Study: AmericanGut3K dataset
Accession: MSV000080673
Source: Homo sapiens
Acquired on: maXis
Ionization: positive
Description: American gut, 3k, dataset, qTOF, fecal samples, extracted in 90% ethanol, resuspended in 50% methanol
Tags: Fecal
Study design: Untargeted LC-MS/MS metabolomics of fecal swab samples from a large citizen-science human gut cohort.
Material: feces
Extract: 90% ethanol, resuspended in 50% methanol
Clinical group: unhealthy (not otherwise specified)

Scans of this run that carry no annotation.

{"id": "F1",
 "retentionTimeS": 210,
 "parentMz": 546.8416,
 "mzs": [133.0844, 89.0587, 177.1100, 221.1376, 545.2872, 243.1511, 199.1252, 232.1292, 546.8478, 265.1626, 144.0750, 166.0901, 155.0967, 254.1399, 210.1159, 87.0425, 131.0696, 188.1024, 175.0960, 353.2193, 276.1541, 283.1689],
 "intensities": [100, 99, 58, 39, 34, 15, 14, 14, 11, 11, 11, 11, 10, 10, 10, 8, 8, 8, 7, 6, 6, 5]}

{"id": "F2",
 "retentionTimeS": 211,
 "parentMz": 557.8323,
 "mzs": [133.0841, 89.0575, 549.3193, 557.8273, 177.1118, 546.8432, 549.8182, 221.1389, 210.1162, 555.8538, 547.3467, 276.1551, 550.3179, 188.1018, 166.0890, 254.1421, 232.1327, 547.8427, 555.3492, 243.1508, 90.0615, 144.0774],
 "intensities": [100, 91, 89, 87, 74, 42, 38, 37, 28, 26, 24, 21, 20, 17, 16, 16, 15, 15, 15, 14, 14, 13]}

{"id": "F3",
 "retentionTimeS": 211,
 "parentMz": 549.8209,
 "mzs": [89.0582, 133.0836, 177.1101, 221.1381, 166.0910, 144.0763, 232.1308, 155.0982, 188.1035, 199.1261, 87.0416, 243.1518, 265.1684, 210.1175, 134.0879, 547.3448, 80.0546, 538.8271, 539.8423, 131.0704, 175.0990, 90.0638],
 "intensities": [100, 75, 51, 31, 20, 20, 19, 18, 18, 16, 15, 13, 12, 9, 8, 8, 8, 7, 6, 6, 6, 6]}

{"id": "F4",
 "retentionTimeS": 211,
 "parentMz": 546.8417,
 "mzs": [133.0848, 89.0583, 177.1103, 221.1383, 545.2866, 199.1241, 243.1494, 166.0892, 232.1275, 155.0962, 538.3323, 265.1613, 210.1129, 80.0535, 144.0743, 134.0876, 538.8348, 87.0422, 546.8462, 283.1746, 124.0811, 90.0622],
 "intensities": [100, 78, 74, 43, 27, 23, 14, 12, 12, 11, 11, 10, 10, 8, 8, 8, 7, 7, 6, 6, 6, 5]}

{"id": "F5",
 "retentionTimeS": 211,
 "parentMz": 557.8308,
 "mzs": [89.0583, 133.0855, 549.3158, 557.8311, 177.1123, 546.8403, 254.1412, 199.1275, 221.1372, 232.1276, 166.0874, 210.1150, 549.8229, 188.1034, 265.1626, 276.1556, 547.3389, 102.0662, 555.8600, 155.0972, 243.1504, 555.3551],
 "intensities": [100, 92, 84, 84, 69, 28, 28, 22, 22, 22, 19, 19, 17, 17, 17, 16, 16, 15, 13, 13, 13, 12]}

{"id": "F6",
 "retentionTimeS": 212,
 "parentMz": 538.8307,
 "mzs": [133.0853, 89.0581, 177.1110, 199.1246, 155.0980, 221.1373, 124.0814, 243.1523, 102.0658, 80.0540, 265.1635, 146.0928, 232.1290, 239.1444, 87.0407, 210.1120, 131.0697, 309.1917, 538.8348, 353.2135, 528.2930, 531.8209],
 "intensities": [100, 77, 72, 30, 22, 21, 19, 15, 13, 13, 12, 11, 10, 9, 9, 7, 7, 7, 7, 6, 6, 6]}

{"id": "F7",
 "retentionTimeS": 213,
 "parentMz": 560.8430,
 "mzs": [133.0848, 89.0580, 177.1118, 221.1385, 199.1251, 87.0420, 155.0974, 243.1519, 124.0777, 134.0873, 166.0875, 265.1613, 557.8287, 239.1494, 254.1443, 549.3095, 283.1788, 80.0533, 558.8411, 558.3333, 164.1010, 168.1062],
 "intensities": [100, 99, 87, 43, 29, 26, 26, 16, 12, 11, 10, 9, 9, 8, 8, 7, 7, 7, 6, 6, 6, 5]}

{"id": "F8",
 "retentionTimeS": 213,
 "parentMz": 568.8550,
 "mzs": [89.0582, 133.0841, 177.1122, 567.3013, 221.1397, 568.8522, 87.0435, 243.1495, 166.0903, 199.1239, 175.0928, 188.1040, 210.1181, 144.0774, 155.0982, 131.0686, 560.3356, 80.0535, 265.1646, 560.8487, 254.1398, 232.1266],
 "intensities": [100, 95, 55, 35, 27, 22, 17, 16, 16, 15, 14, 13, 13, 13, 11, 10, 10, 9, 8, 8, 8, 8]}

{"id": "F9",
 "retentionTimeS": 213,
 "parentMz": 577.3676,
 "mzs": [133.0845, 89.0583, 177.1107, 568.8582, 571.3322, 577.3730, 571.8319, 221.1375, 254.1404, 265.1650, 188.1038, 569.3501, 210.1154, 232.1311, 276.1542, 575.3068, 87.0424, 166.0900, 569.8516, 199.1274, 155.0970, 131.0738],
 "intensities": [100, 84, 70, 65, 54, 37, 27, 26, 26, 24, 22, 21, 21, 19, 19, 19, 18, 15, 15, 15, 14, 13]}

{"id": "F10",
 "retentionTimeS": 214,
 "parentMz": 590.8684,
 "mzs": [133.0842, 89.0581, 177.1114, 221.1383, 589.3076, 590.8690, 243.1496, 199.1265, 265.1641, 144.0757, 188.1028, 276.1552, 232.1288, 134.0883, 166.0901, 131.0693, 175.0957, 582.3607, 254.1370, 117.0897, 252.1675, 210.1176],
 "intensities": [100, 61, 44, 26, 24, 20, 18, 14, 10, 10, 10, 8, 8, 8, 7, 6, 6, 6, 6, 6, 5, 5]}

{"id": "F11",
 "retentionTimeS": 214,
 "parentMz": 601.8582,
 "mzs": [601.8586, 133.0853, 89.0576, 593.3481, 177.1127, 590.8701, 593.8494, 591.3698, 599.3790, 599.8856, 166.0886, 243.1532, 144.0753, 210.1148, 221.1374, 146.0918, 188.1042, 594.3495, 254.1368, 276.1565, 134.0891, 591.8646],
 "intensities": [100, 86, 79, 51, 45, 42, 37, 35, 30, 28, 21, 15, 14, 13, 13, 12, 11, 11, 10, 9, 9, 8]}

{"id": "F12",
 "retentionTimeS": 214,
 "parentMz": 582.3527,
 "mzs": [133.0845, 89.0584, 177.1102, 221.1373, 199.1243, 579.8442, 155.0983, 571.3339, 571.8356, 243.1520, 580.3522, 265.1638, 124.0799, 254.1448, 579.3182, 102.0673, 210.1154, 175.0932, 178.1130, 144.0774, 80.0529, 166.0875],
 "intensities": [100, 83, 66, 33, 31, 28, 19, 17, 15, 14, 14, 13, 10, 10, 9, 7, 7, 7, 7, 6, 6, 6]}

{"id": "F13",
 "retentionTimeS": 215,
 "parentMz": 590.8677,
 "mzs": [133.0853, 89.0581, 177.1111, 221.1363, 589.3173, 243.1516, 199.1239, 590.8729, 265.1648, 188.1015, 232.1308, 166.0901, 210.1154, 117.0890, 254.1426, 134.0871, 124.0801, 353.2125, 178.1154, 309.1855, 295.6879, 582.3543],
 "intensities": [100, 92, 58, 35, 25, 20, 17, 17, 17, 16, 16, 13, 11, 11, 10, 9, 9, 7, 7, 6, 6, 6]}

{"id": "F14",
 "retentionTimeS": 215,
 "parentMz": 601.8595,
 "mzs": [601.8602, 133.0849, 89.0584, 177.1111, 593.3431, 599.8843, 599.3845, 221.1370, 590.8672, 593.8472, 591.3676, 265.1626, 276.1551, 254.1446, 594.3470, 188.1031, 124.0816, 582.8600, 210.1128, 134.0872, 199.1279, 320.1829],
 "intensities": [100, 66, 65, 48, 29, 25, 24, 22, 20, 19, 12, 12, 11, 11, 11, 10, 10, 9, 8, 8, 7, 7]}

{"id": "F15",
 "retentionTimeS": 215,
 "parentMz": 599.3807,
 "mzs": [133.0854, 599.3838, 177.1105, 89.0579, 593.3458, 590.8713, 591.3661, 221.1377, 166.0923, 593.8518, 591.8765, 254.1431, 265.1661, 210.1144, 597.3341, 232.1275, 582.8519, 298.1690, 144.0757, 87.0411, 276.1590, 339.7222],
 "intensities": [100, 93, 73, 69, 64, 48, 48, 30, 22, 21, 20, 18, 17, 15, 14, 13, 10, 10, 10, 9, 9, 9]}

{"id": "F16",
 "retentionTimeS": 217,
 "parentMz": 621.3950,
 "mzs": [612.8820, 621.3936, 133.0838, 540.0061, 89.0588, 613.3879, 177.1097, 475.9945, 615.3572, 393.9688, 331.9518, 245.9357, 289.9442, 477.9847, 166.0883, 221.1362, 615.8560, 247.9321, 243.9419, 455.9853, 613.8871, 311.9483],
 "intensities": [100, 92, 76, 74, 63, 56, 46, 44, 38, 37, 29, 26, 25, 25, 24, 24, 24, 22, 22, 21, 20, 19]}

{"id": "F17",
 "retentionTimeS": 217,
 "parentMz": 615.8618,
 "mzs": [89.0588, 133.0847, 177.1096, 221.1376, 612.8801, 188.1017, 87.0414, 613.8828, 144.0780, 155.0950, 243.1486, 210.1148, 80.0540, 265.1624, 613.3507, 178.1163, 239.1491, 134.0896, 102.0681, 131.0677, 298.1748, 612.8401],
 "intensities": [100, 87, 75, 30, 21, 16, 14, 13, 12, 11, 10, 10, 10, 9, 9, 9, 8, 8, 8, 7, 7, 6]}

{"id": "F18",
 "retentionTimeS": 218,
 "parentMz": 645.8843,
 "mzs": [645.8841, 133.0857, 89.0577, 643.4115, 635.3990, 177.1118, 634.8978, 637.3647, 643.9117, 221.1402, 637.8798, 276.1549, 638.3804, 254.1418, 232.1273, 635.8964, 265.1670, 638.8690, 131.0706, 210.1136, 295.6936, 80.0517],
 "intensities": [100, 89, 83, 47, 41, 37, 34, 34, 34, 29, 23, 16, 15, 14, 14, 13, 12, 11, 11, 10, 10, 9]}

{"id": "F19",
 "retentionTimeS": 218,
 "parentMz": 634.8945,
 "mzs": [133.0842, 89.0583, 177.1132, 633.3395, 634.8989, 221.1393, 633.2960, 87.0434, 631.3683, 90.0611, 343.1305, 102.0664, 199.1251, 210.1135, 188.1017, 353.2175, 134.0869, 124.0766, 209.1407, 232.1333, 510.2217, 622.8488],
 "intensities": [100, 92, 52, 41, 27, 23, 19, 16, 13, 13, 13, 12, 10, 10, 10, 9, 8, 8, 8, 8, 7, 7]}

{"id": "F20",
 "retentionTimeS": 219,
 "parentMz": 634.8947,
 "mzs": [133.0848, 89.0584, 177.1109, 633.3315, 221.1401, 634.8932, 510.2266, 199.1236, 232.1304, 188.1000, 87.0432, 276.1530, 298.1693, 254.1416, 295.7016, 166.0911, 243.1505, 296.1968, 265.1667, 113.0559, 175.0962, 222.1427],
 "intensities": [100, 90, 61, 38, 35, 23, 15, 14, 14, 13, 12, 12, 12, 11, 11, 11, 11, 9, 9, 8, 7, 7]}

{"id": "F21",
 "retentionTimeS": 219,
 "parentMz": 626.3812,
 "mzs": [133.0848, 623.0315, 89.0585, 177.1098, 199.1246, 221.1364, 624.3853, 624.0279, 265.1627, 623.8674, 155.0998, 615.3489, 243.1505, 102.0644, 623.3489, 87.0415, 175.0930, 168.1040, 344.1728, 624.8683, 124.0786, 166.0905],
 "intensities": [100, 80, 73, 57, 26, 25, 21, 21, 20, 16, 16, 15, 15, 15, 14, 13, 12, 11, 10, 10, 9, 9]}

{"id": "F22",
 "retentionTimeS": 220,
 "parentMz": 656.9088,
 "mzs": [133.0846, 89.0576, 177.1118, 655.3547, 656.9146, 317.7063, 265.1658, 180.0967, 221.1381, 295.6861, 134.0877, 166.0879, 232.1248, 80.0539, 340.2203, 131.0691, 144.0746, 254.1469, 485.2877, 653.3824, 283.1705, 124.0759],
 "intensities": [100, 87, 67, 29, 29, 19, 16, 16, 15, 14, 11, 11, 10, 9, 9, 9, 8, 8, 8, 8, 7, 7]}

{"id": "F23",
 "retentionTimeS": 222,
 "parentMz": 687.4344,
 "mzs": [687.4346, 133.0855, 89.0586, 177.1123, 681.4031, 678.9174, 679.4249, 221.1395, 309.1931, 343.1690, 133.0678, 682.3882, 528.1962, 253.1199, 340.0968, 398.8811, 670.3995, 677.4056, 567.1056, 159.1000, 301.1537, 591.3353],
 "intensities": [100, 87, 68, 43, 39, 32, 31, 29, 22, 15, 15, 15, 12, 11, 11, 11, 11, 11, 11, 10, 10, 10]}

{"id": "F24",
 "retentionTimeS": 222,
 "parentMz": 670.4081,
 "mzs": [133.0837, 89.0584, 177.1103, 243.1486, 667.9066, 668.8984, 221.1364, 660.3941, 80.0546, 265.1614, 134.0866, 668.4111, 668.3584, 309.1964, 199.1255, 102.0681, 146.0925, 659.8802, 155.0990, 175.0983, 115.0755, 232.1275],
 "intensities": [100, 82, 82, 50, 48, 25, 24, 22, 21, 19, 18, 17, 16, 16, 15, 15, 15, 14, 13, 12, 11, 11]}

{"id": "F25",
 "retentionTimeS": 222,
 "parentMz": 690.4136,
 "mzs": [133.0837, 690.4170, 177.1108, 89.0586, 687.9395, 679.4245, 221.1383, 687.4391, 678.9216, 681.4005, 681.8932, 164.1032, 265.1631, 243.1474, 688.4244, 283.1429, 199.1236, 155.0973, 161.1124, 188.0997, 344.1719, 338.7143],
 "intensities": [100, 88, 83, 75, 60, 55, 52, 39, 33, 32, 25, 19, 18, 17, 16, 15, 15, 12, 12, 12, 11, 11]}

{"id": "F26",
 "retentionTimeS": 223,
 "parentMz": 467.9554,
 "mzs": [133.0838, 89.0582, 177.1126, 215.1273, 435.2593, 146.0921, 199.1247, 124.0812, 155.0983, 102.0674, 87.0423, 265.1645, 166.0904, 221.1367, 188.1026, 276.1538, 259.1482, 254.1462, 164.1038, 232.1310, 243.1507, 353.2181],
 "intensities": [100, 90, 73, 67, 34, 27, 27, 27, 25, 20, 19, 18, 17, 15, 15, 14, 14, 13, 13, 12, 12, 10]}

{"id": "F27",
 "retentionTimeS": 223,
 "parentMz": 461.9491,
 "mzs": [89.0584, 133.0842, 177.1118, 124.0796, 102.0669, 80.0537, 155.0970, 146.0934, 221.1394, 338.1275, 210.1203, 115.0757, 111.0714, 178.1169, 199.1249, 90.0585, 175.0854, 166.0889, 239.1498, 87.0427, 293.1221, 437.2299],
 "intensities": [100, 100, 51, 32, 29, 27, 24, 21, 16, 12, 8, 7, 6, 6, 6, 6, 6, 6, 6, 5, 5, 4]}

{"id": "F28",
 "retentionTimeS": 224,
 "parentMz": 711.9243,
 "mzs": [709.4490, 711.9231, 89.0591, 703.4112, 177.1104, 133.0834, 709.9549, 700.9379, 221.1402, 701.4357, 710.4067, 134.0884, 199.1255, 147.0691, 704.4156, 166.0894, 193.0459, 222.1436, 469.9303, 629.2645, 703.9261, 372.7247],
 "intensities": [100, 86, 65, 58, 55, 48, 42, 38, 30, 26, 17, 16, 16, 16, 16, 13, 13, 13, 12, 12, 12, 11]}

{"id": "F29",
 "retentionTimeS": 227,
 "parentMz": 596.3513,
 "mzs": [344.1716, 593.3324, 345.1788, 343.1648, 470.2639, 594.3366, 596.3518, 285.1589, 471.2682, 468.2488, 346.1820, 469.2548, 166.0855, 211.1217, 225.1382, 271.1438, 180.1001, 286.1630, 212.1291],
 "intensities": [100, 98, 68, 56, 55, 46, 34, 20, 15, 14, 14, 13, 7, 6, 6, 5, 4, 4, 4]}

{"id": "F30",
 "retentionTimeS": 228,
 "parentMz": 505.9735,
 "mzs": [89.0585, 133.0850, 177.1119, 124.0806, 155.1025, 221.1375, 199.1251, 102.0658, 168.1049, 210.1163, 188.1026, 178.1145, 87.0402, 146.0892, 80.0528, 144.0772, 265.1698, 166.0894, 134.0881, 131.0711, 371.2232, 195.0984],
 "intensities": [100, 77, 69, 59, 29, 28, 20, 19, 16, 15, 14, 13, 13, 10, 10, 9, 7, 7, 6, 5, 5, 5]}

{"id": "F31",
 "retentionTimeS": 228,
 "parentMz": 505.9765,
 "mzs": [133.0842, 89.0581, 177.1130, 199.1253, 221.1364, 155.1002, 124.0789, 102.0673, 146.0938, 87.0417, 80.0542, 175.1005, 103.0747, 131.0675, 166.0849, 188.1073, 190.1164, 111.0675, 178.1170, 180.1004, 371.2282, 503.3282],
 "intensities": [100, 99, 60, 36, 35, 34, 24, 22, 18, 16, 14, 13, 10, 9, 9, 9, 9, 9, 9, 9, 8, 8]}

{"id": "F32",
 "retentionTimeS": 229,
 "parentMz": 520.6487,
 "mzs": [133.0849, 89.0582, 177.1108, 124.0796, 155.0986, 221.1410, 80.0534, 102.0662, 199.1264, 188.1041, 134.0871, 243.1512, 144.0766, 265.1630, 87.0430, 164.1061, 168.1036, 353.2241, 146.0938, 441.2635, 166.0847, 309.1923],
 "intensities": [100, 69, 53, 24, 16, 16, 16, 13, 13, 11, 10, 8, 8, 8, 6, 5, 5, 5, 5, 5, 5, 5]}

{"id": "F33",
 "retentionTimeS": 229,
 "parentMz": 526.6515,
 "mzs": [133.0844, 89.0581, 177.1094, 221.1399, 155.0987, 166.0911, 215.1302, 134.0866, 199.1246, 80.0535, 243.1495, 117.0889, 185.1177, 232.1257, 298.1702, 146.0908, 279.8461, 102.0700, 254.1389, 518.9791, 210.1140, 265.1612],
 "intensities": [100, 64, 43, 32, 30, 18, 18, 15, 13, 13, 11, 11, 11, 9, 9, 8, 8, 8, 8, 8, 8, 8]}

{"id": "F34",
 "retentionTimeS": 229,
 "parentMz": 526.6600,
 "mzs": [133.0849, 89.0580, 177.1124, 221.1370, 102.0666, 124.0806, 168.1041, 215.1270, 353.2195, 166.0884, 144.0746, 146.0931, 210.1169, 178.1161, 188.1022, 117.0898, 80.0525, 134.0882, 216.1275, 87.0409, 518.9757, 155.0981],
 "intensities": [100, 68, 67, 60, 40, 37, 33, 32, 26, 25, 21, 19, 19, 18, 18, 14, 12, 10, 9, 9, 9, 9]}

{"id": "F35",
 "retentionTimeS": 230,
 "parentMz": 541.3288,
 "mzs": [89.0583, 133.0844, 215.1281, 177.1127, 188.1010, 221.1399, 243.1495, 155.0989, 199.1230, 523.3167, 124.0777, 146.0928, 144.0743, 210.1161, 102.0672, 178.1126, 259.1559, 265.1633, 254.1426, 541.3237, 87.0424, 166.0883],
 "intensities": [100, 85, 61, 46, 27, 26, 25, 23, 23, 18, 18, 16, 16, 16, 15, 13, 11, 10, 9, 9, 9, 9]}

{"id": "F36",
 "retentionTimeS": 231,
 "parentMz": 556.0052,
 "mzs": [215.1280, 133.0847, 89.0577, 177.1129, 221.1378, 541.3240, 155.0973, 243.1517, 188.1046, 554.2409, 87.0433, 265.1652, 144.0771, 80.0532, 550.3123, 102.0668, 166.0884, 523.3145, 232.1319, 216.1320, 548.6598, 168.1067],
 "intensities": [100, 83, 75, 69, 34, 30, 29, 25, 21, 21, 19, 18, 18, 16, 16, 15, 15, 15, 14, 14, 13, 13]}

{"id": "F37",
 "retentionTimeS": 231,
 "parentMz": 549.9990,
 "mzs": [133.0845, 89.0583, 177.1096, 155.0961, 146.0918, 221.1355, 102.0668, 265.1643, 124.0791, 199.1238, 166.0860, 175.0949, 243.1550, 188.1037, 548.3423, 87.0415, 131.0712, 80.0525, 117.0878, 164.1019, 208.1262, 541.3447],
 "intensities": [100, 67, 65, 28, 26, 26, 23, 17, 17, 16, 15, 12, 8, 8, 8, 7, 7, 6, 6, 6, 5, 5]}

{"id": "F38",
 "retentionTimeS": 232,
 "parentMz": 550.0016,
 "mzs": [133.0845, 177.1116, 89.0580, 199.1257, 155.0957, 124.0792, 221.1388, 90.0619, 102.0668, 265.1613, 87.0422, 168.1066, 254.1408, 131.0656, 144.0762, 146.0929, 134.0887, 547.3362, 236.1235, 175.0968, 164.1029, 188.1021],
 "intensities": [100, 68, 50, 37, 34, 33, 32, 15, 11, 11, 9, 9, 9, 9, 9, 8, 8, 6, 6, 6, 6, 6]}

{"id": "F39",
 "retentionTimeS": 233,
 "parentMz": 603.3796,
 "mzs": [215.1276, 603.3790, 585.3477, 133.0848, 216.1313, 303.1765, 177.1085, 259.1557, 567.3361, 125.0932, 241.1415, 197.1171, 586.3594, 285.1642],
 "intensities": [100, 24, 17, 14, 12, 11, 9, 8, 8, 7, 5, 5, 5, 4]}

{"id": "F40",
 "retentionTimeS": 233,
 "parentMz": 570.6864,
 "mzs": [89.0595, 133.0847, 177.1095, 221.1368, 146.0908, 155.0977, 144.0770, 124.0795, 243.1501, 175.0887, 215.1270, 199.1266, 210.1109, 134.0869, 265.1616, 87.0413, 243.1252, 90.0624, 117.0906, 80.0535, 179.0981, 563.3480],
 "intensities": [100, 62, 42, 28, 25, 25, 24, 22, 16, 15, 15, 13, 11, 11, 10, 9, 9, 9, 9, 7, 7, 7]}

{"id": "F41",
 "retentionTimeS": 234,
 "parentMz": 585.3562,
 "mzs": [133.0851, 89.0581, 177.1122, 215.1284, 265.1643, 585.3487, 221.1389, 102.0647, 188.1052, 124.0802, 144.0788, 87.0414, 583.3625, 567.3349, 199.1301, 243.1529, 300.1919, 577.6726, 80.0522, 579.3302, 216.1293, 155.0974],
 "intensities": [100, 88, 52, 51, 30, 26, 24, 23, 23, 20, 17, 14, 14, 14, 13, 12, 11, 11, 10, 10, 10, 10]}

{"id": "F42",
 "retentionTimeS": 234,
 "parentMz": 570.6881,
 "mzs": [133.0852, 89.0584, 177.1112, 243.1497, 287.1772, 265.1671, 87.0433, 199.1254, 221.1379, 124.0793, 103.0373, 113.0589, 168.1034, 305.1614, 570.6851, 144.0762, 452.2129, 102.0648, 455.0074, 131.0685, 134.0910, 257.7862],
 "intensities": [100, 75, 41, 31, 28, 27, 26, 23, 23, 23, 19, 17, 16, 14, 13, 12, 12, 11, 11, 11, 11, 11]}

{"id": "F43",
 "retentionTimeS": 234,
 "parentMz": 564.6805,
 "mzs": [133.0852, 89.0580, 177.1115, 199.1260, 221.1393, 102.0659, 155.1006, 309.1891, 146.0941, 142.0884, 178.1157, 559.2888, 87.0424, 353.2163, 397.2275, 147.0937, 146.0580, 151.9823, 208.1335, 161.1410, 547.3218, 563.0101],
 "intensities": [100, 80, 56, 26, 26, 24, 19, 13, 12, 11, 11, 10, 9, 9, 8, 8, 7, 7, 7, 6, 6, 6]}

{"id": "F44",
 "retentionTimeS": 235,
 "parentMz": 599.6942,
 "mzs": [133.0849, 89.0578, 177.1102, 215.1269, 596.3558, 221.1394, 117.0888, 199.1236, 124.0804, 144.0762, 592.3482, 210.1183, 102.0643, 155.0990, 585.3453, 168.1087, 485.3021, 300.2089, 331.7171, 594.6754, 265.1671, 364.9086],
 "intensities": [100, 76, 65, 24, 23, 23, 22, 22, 19, 19, 18, 17, 15, 14, 13, 12, 11, 11, 11, 11, 11, 10]}

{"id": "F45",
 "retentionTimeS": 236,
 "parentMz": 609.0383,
 "mzs": [180.1011, 303.1682, 133.0845, 177.1118, 89.0573, 304.1749, 221.1378, 168.1050, 87.0417, 155.0982, 102.0681, 181.1042, 124.0784, 607.3181, 607.3489, 484.2449, 80.0533, 317.1443, 182.0860, 243.1488, 199.1262, 131.0672],
 "intensities": [100, 73, 41, 32, 31, 15, 13, 11, 11, 11, 10, 10, 9, 9, 9, 8, 8, 7, 6, 6, 6, 5]}

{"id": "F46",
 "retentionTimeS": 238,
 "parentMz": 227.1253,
 "mzs": [227.1257, 136.1670, 158.9735, 204.9829, 125.0609, 162.0893, 156.0675, 181.9454, 209.1518, 165.0157],
 "intensities": [100, 12, 12, 11, 10, 9, 9, 8, 7, 7]}

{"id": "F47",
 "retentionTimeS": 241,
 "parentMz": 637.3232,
 "mzs": [180.0998, 347.1581, 303.1679, 468.2420, 344.1756, 304.1733, 124.0761, 89.0584, 177.1121, 591.3206, 164.1103, 348.1598, 599.7105, 635.3037, 165.0672, 337.0923, 205.0925, 403.9140, 343.1681, 122.8635, 530.1601, 325.1466],
 "intensities": [100, 60, 45, 26, 26, 24, 23, 16, 16, 14, 14, 13, 13, 12, 10, 9, 8, 8, 8, 8, 8, 8]}

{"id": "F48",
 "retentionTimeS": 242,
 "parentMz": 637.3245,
 "mzs": [180.1009, 347.1599, 303.1716, 344.1667, 637.3232, 133.0856, 164.0707, 343.1711, 89.0579, 120.0780, 634.3409, 635.3320, 87.0425, 345.1633, 181.1052, 285.1632, 293.1901, 315.1749, 144.0766, 254.1472, 541.5818, 289.1472],
 "intensities": [100, 54, 45, 25, 22, 20, 18, 17, 12, 12, 11, 11, 10, 10, 9, 9, 8, 8, 8, 8, 8, 8]}

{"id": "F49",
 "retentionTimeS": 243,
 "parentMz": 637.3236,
 "mzs": [180.1013, 303.1691, 347.1616, 343.1658, 344.1677, 637.3177, 348.1628, 166.0894, 164.0696, 635.3010, 404.1516, 89.0582, 514.2412, 330.2086, 177.1159, 181.1044, 217.1136, 275.1399, 349.1753, 193.1052, 211.1231, 512.2376],
 "intensities": [100, 94, 52, 29, 27, 25, 18, 15, 13, 13, 12, 12, 12, 11, 11, 11, 10, 10, 10, 10, 10, 10]}

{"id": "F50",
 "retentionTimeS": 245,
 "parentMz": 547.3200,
 "mzs": [547.3160, 299.1764, 300.1786, 133.0857, 89.0592, 297.1588, 527.2010, 545.3141, 301.1849, 199.1264, 423.2531, 241.1683, 225.1392, 80.0546, 239.1543, 448.2408, 221.1362, 240.1622, 117.0881, 422.2432, 185.7807, 447.2456],
 "intensities": [100, 77, 23, 18, 17, 15, 10, 8, 8, 7, 7, 6, 5, 5, 5, 5, 5, 4, 4, 4, 4, 4]}

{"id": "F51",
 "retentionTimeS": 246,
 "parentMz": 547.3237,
 "mzs": [299.1735, 547.3156, 300.1836, 424.2665, 89.0586, 423.2527, 545.3361, 133.0852, 545.3089, 447.2331, 115.0748, 357.2386, 301.1776, 411.2228, 527.2057, 107.0686, 226.1416, 117.0940, 297.1579, 429.2293, 225.1337, 544.8327],
 "intensities": [100, 57, 40, 11, 10, 9, 9, 7, 6, 6, 5, 5, 5, 5, 5, 5, 5, 5, 5, 5, 4, 4]}

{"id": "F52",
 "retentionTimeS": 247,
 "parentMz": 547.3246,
 "mzs": [299.1740, 547.3221, 300.1812, 545.3166, 527.1984, 301.1849, 225.1414, 429.2302, 425.2708, 422.2477, 424.2589, 411.2103, 133.0849, 89.0635, 241.1672, 164.0684, 124.0782, 545.2037, 447.2437],
 "intensities": [100, 71, 43, 11, 10, 10, 8, 8, 8, 7, 7, 6, 5, 5, 5, 5, 4, 4, 4]}

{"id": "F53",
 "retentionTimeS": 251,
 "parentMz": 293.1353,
 "mzs": [293.1341, 233.1135, 97.0288, 280.9193, 291.1834, 163.1037, 229.2379, 108.1139, 123.1141, 148.1082, 265.1465, 86.0958, 105.0285, 209.0985, 166.0862, 173.0948, 192.2034, 212.1340, 203.1568, 85.0262, 237.1249, 158.1250],
 "intensities": [100, 16, 14, 12, 12, 12, 11, 9, 8, 8, 8, 8, 7, 7, 7, 7, 7, 7, 6, 6, 6, 6]}

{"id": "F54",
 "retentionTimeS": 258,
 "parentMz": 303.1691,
 "mzs": [303.1722, 243.1479, 244.1519, 180.1033, 214.1097, 215.1153, 112.0756, 122.1052, 179.1308, 108.0844, 123.0455, 226.1208, 157.0614, 232.1605, 181.1125, 243.1127, 301.1485, 131.9921, 186.1109, 226.1647, 201.1394, 287.1541],
 "intensities": [100, 39, 12, 9, 8, 7, 7, 7, 6, 6, 6, 6, 6, 6, 5, 5, 5, 4, 4, 4, 4, 4]}

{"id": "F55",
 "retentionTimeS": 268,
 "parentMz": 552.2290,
 "mzs": [529.2123, 413.2353, 530.2169, 395.2293, 547.2231, 493.1921, 414.2346, 549.3068, 511.2035, 431.2457, 89.0608, 135.1152, 396.2325, 76.0411, 512.2159, 256.1638, 532.2144, 102.0673, 177.1094, 549.4077, 119.0875, 113.0609],
 "intensities": [100, 83, 40, 30, 28, 26, 26, 23, 19, 18, 16, 16, 15, 14, 14, 12, 12, 11, 11, 10, 10, 9]}

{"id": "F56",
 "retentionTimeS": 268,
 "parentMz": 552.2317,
 "mzs": [529.2155, 413.2357, 531.2187, 431.2458, 395.2248, 511.1977, 530.2209, 493.1889, 512.2128, 414.2380, 449.2537, 547.2286, 548.2264, 196.1200, 136.9192, 238.1467, 285.0430, 412.2381, 530.1722, 432.2476, 404.1160, 85.0678],
 "intensities": [100, 38, 22, 20, 20, 19, 15, 15, 11, 10, 9, 9, 8, 7, 7, 6, 6, 6, 6, 6, 6, 5]}

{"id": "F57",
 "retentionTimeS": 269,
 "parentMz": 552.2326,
 "mzs": [529.2141, 413.2386, 530.2209, 511.2017, 547.2247, 431.2495, 395.2255, 493.1938, 531.2178, 432.2523, 493.1625, 357.2792, 161.1308, 449.2502, 513.2069, 175.1184, 414.2415, 512.2017, 119.0843, 133.0889, 514.2015, 155.0998],
 "intensities": [100, 56, 30, 24, 24, 22, 20, 14, 9, 7, 7, 7, 6, 6, 6, 6, 6, 6, 5, 5, 5, 5]}

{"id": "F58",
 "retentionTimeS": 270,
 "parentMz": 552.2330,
 "mzs": [529.2140, 547.2209, 530.2229, 413.2331, 511.2008, 89.0596, 124.0802, 133.0815, 512.1970, 395.2268, 357.2717, 431.2442, 177.1085, 531.2098, 221.1461, 168.1039, 552.2258, 102.0672, 414.2351],
 "intensities": [100, 23, 23, 20, 15, 11, 8, 8, 7, 7, 7, 6, 6, 6, 6, 5, 4, 4, 4]}

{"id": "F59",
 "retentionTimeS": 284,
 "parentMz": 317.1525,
 "mzs": [180.1011, 303.1711, 240.0549, 258.0662, 138.0916, 224.0578, 121.0905, 304.1732, 181.1000, 230.0532, 124.0732, 223.0419, 222.0428, 242.0726, 281.0811],
 "intensities": [100, 24, 13, 12, 8, 7, 7, 7, 5, 5, 5, 5, 4, 4, 4]}

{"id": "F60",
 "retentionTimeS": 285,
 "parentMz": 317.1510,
 "mzs": [180.1011, 240.0551, 303.1676, 181.1048, 224.0563, 222.0479, 204.0327, 206.0449, 258.0620, 242.0707, 160.0428, 305.1790, 121.0844, 196.0587, 214.0696, 170.0447, 120.0804, 93.0690, 304.1646, 124.0735, 125.0765, 192.0712],
 "intensities": [100, 21, 18, 15, 13, 13, 12, 11, 10, 9, 9, 8, 7, 7, 6, 6, 5, 5, 5, 5, 5, 4]}
